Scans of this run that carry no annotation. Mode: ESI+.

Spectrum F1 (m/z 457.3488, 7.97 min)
masses = { 194.938,331.208,457.351 };
heights = { 7,4,100 };

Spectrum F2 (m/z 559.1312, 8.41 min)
masses = { 80.949,226.952,301.063,559.131 };
heights = { 1,1,1,100 };

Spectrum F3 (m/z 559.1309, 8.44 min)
masses = { 559.041,559.132,559.420 };
heights = { 2,100,4 };

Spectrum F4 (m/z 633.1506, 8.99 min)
masses = { 223.063,225.064,268.000,285.016,287.011,355.074,356.067,357.066,358.068,361.024,633.149 };
heights = { 1,1,1,1,1,1,1,2,1,1,100 };

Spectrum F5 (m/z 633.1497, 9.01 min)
masses = { 128.958,223.065,242.847,300.061,357.066,359.070,361.031,633.152 };
heights = { 1,1,1,1,4,1,1,100 };

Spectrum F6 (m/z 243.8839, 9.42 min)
masses = { 83.063,107.062,121.100,124.087,145.986,148.086,165.112,185.085,189.111,192.874,202.869,210.884,228.899 };
heights = { 5,10,5,100,5,35,11,6,9,6,12,8,7 };

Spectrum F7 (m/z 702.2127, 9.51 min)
masses = { 80.947,149.045,184.889,223.063,225.042,281.052,285.011,297.084,299.061,341.020,355.068,356.071,357.072,359.029,360.027,371.100,429.087,430.089 };
heights = { 17,27,34,53,17,19,42,17,36,21,100,46,20,49,15,18,42,19 };

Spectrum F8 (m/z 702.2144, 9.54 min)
masses = { 73.048,80.949,223.064,224.065,266.999,281.053,297.079,299.060,341.021,342.775,346.785,355.071,356.071,357.068,359.033,360.031,371.101,429.086 };
heights = { 20,21,26,15,15,16,26,38,15,15,14,100,50,25,36,15,26,30 };

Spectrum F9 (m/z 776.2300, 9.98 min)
masses = { 207.031,223.064,225.049,281.049,285.006,297.086,299.062,300.061,341.014,355.072,356.069,357.069,359.029,371.102,372.107,429.092,430.086,445.122 };
heights = { 12,23,15,31,20,19,53,18,20,100,42,19,54,33,16,38,12,14 };

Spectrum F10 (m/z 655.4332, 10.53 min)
masses = { 117.960,189.049,209.077,228.148,255.134,323.142,417.239,445.272,446.273,460.295,461.298,462.300,655.434 };
heights = { 4,2,2,2,3,2,2,22,4,77,24,2,100 };

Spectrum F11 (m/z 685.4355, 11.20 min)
masses = { 685.436 };
heights = { 100 };

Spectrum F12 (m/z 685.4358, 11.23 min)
masses = { 685.436 };
heights = { 100 };

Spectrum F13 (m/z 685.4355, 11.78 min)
masses = { 123.042,158.965,209.084,216.925,226.952,267.121,276.950,343.234,382.189,683.427,683.634,685.434 };
heights = { 3,10,3,4,9,3,3,2,2,3,5,100 };

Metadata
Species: Mus musculus
Acquired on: maXis
Study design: Tyrosine hydroxylase (TH)-expressing gut-associated neurons in mice were chemogenetically activated with an excitatory DREADD and C21, compared with control virus mice. Fecal samples were collected before and during treatment, and cecal contents at the end, for untargeted metabolomics.
Run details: material: feces; time: day 1 of C21; genotype: TH-Cre; treatment: activating DREADD virus with C21
MassIVE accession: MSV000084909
